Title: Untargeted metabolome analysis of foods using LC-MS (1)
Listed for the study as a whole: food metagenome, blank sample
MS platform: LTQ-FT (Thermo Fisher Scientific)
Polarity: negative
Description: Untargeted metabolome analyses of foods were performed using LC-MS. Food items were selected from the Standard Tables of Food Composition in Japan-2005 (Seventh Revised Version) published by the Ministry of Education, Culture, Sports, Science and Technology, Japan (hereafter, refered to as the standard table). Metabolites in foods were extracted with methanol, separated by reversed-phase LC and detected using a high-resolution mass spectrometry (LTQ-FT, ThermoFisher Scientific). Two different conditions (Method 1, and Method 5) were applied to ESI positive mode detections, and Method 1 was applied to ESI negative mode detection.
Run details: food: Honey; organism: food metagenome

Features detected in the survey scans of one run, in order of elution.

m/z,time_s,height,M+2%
461.125,1881,6.2e3,-
424.938,1883,6.9e3,-
394.587,1883,6.2e3,-
690.513,1886,1.4e4,-
552.412,1886,8.1e3,-
394.581,1886,6.9e3,-
225.058,1886,6.4e3,-
613.794,1888,1.3e4,-
543.223,1888,1.2e4,-
789.155,1888,1.0e4,-
323.132,1888,9.7e3,-
552.420,1888,8.5e3,-
1380.971,1888,6.5e3,-
527.228,1890,1.1e4,-
613.775,1892,8.8e3,-
613.804,1895,1.1e4,-
363.116,1895,6.0e3,-
505.141,1897,7.7e3,-
613.783,1900,1.2e4,-
690.501,1900,1.2e4,-
569.155,1900,1.1e4,-
523.150,1900,9.6e3,-
519.166,1900,6.7e3,-
499.197,1900,6.5e3,-
690.527,1904,1.2e4,-
552.426,1904,6.5e3,-
351.090,1907,1.8e4,-
441.194,1907,1.0e4,-
457.167,1907,7.3e3,-
493.141,1907,6.6e3,-
375.126,1909,8.6e3,-
555.186,1911,1.4e4,-
424.957,1911,7.2e3,-
365.132,1914,4.6e4,-
353.085,1914,1.6e4,-
707.240,1914,1.6e4,-
545.192,1914,1.6e4,-
613.837,1914,1.0e4,-
731.265,1914,8.3e3,-
613.821,1916,1.4e4,-
552.444,1916,9.5e3,-
397.095,1916,8.7e3,-
394.602,1916,7.1e3,-
275.102,1916,6.4e3,-
489.146,1919,2.4e4,-
669.205,1919,1.8e4,-
473.161,1919,7.1e3,-
179.055,1921,4.2e4,-
789.166,1921,8.5e3,-
543.176,1923,1.1e4,-
677.183,1923,1.0e4,-
507.166,1926,1.5e4,-
324.099,1926,6.4e3,-
226.064,1933,8.0e3,-
394.598,1933,7.0e3,-
690.534,1935,1.3e4,-
613.813,1935,1.3e4,-
789.180,1935,9.8e3,-
552.433,1935,9.3e3,-
424.946,1935,6.7e3,-
613.802,1940,1.2e4,-
552.424,1940,8.0e3,-
351.090,1947,1.7e4,-
690.515,1947,1.2e4,-
789.141,1950,8.3e3,-
659.231,1950,7.2e3,-
353.085,1952,1.9e4,-
719.286,1952,1.3e4,-
519.166,1954,7.8e3,-
365.132,1961,1.7e4,-
527.182,1961,1.2e4,-
613.785,1961,1.1e4,-
179.055,1964,4.2e4,-
394.595,1966,6.3e3,-
424.949,1966,6.1e3,-
552.431,1968,7.6e3,-
784.136,1971,1.1e4,-
552.413,1971,8.1e3,-
424.936,1971,6.3e3,-
299.111,1973,2.6e4,-
457.167,1973,1.4e4,-
789.155,1973,8.5e3,-
543.186,1973,8.3e3,-
497.182,1976,2.2e4,-
527.228,1976,1.5e4,-
395.188,1976,1.2e4,-
690.494,1976,7.0e3,-
613.800,1978,1.1e4,-
690.520,1980,1.2e4,-
397.095,1980,9.0e3,-
552.419,1980,7.2e3,-
560.175,1980,6.7e3,-
639.205,1980,6.0e3,-
613.794,1983,1.0e4,-
1380.989,1983,6.2e3,-
161.045,1985,6.3e3,-
365.178,1988,2.1e4,-
552.434,1988,8.9e3,-
587.211,1988,7.7e3,-
424.952,1988,7.4e3,-
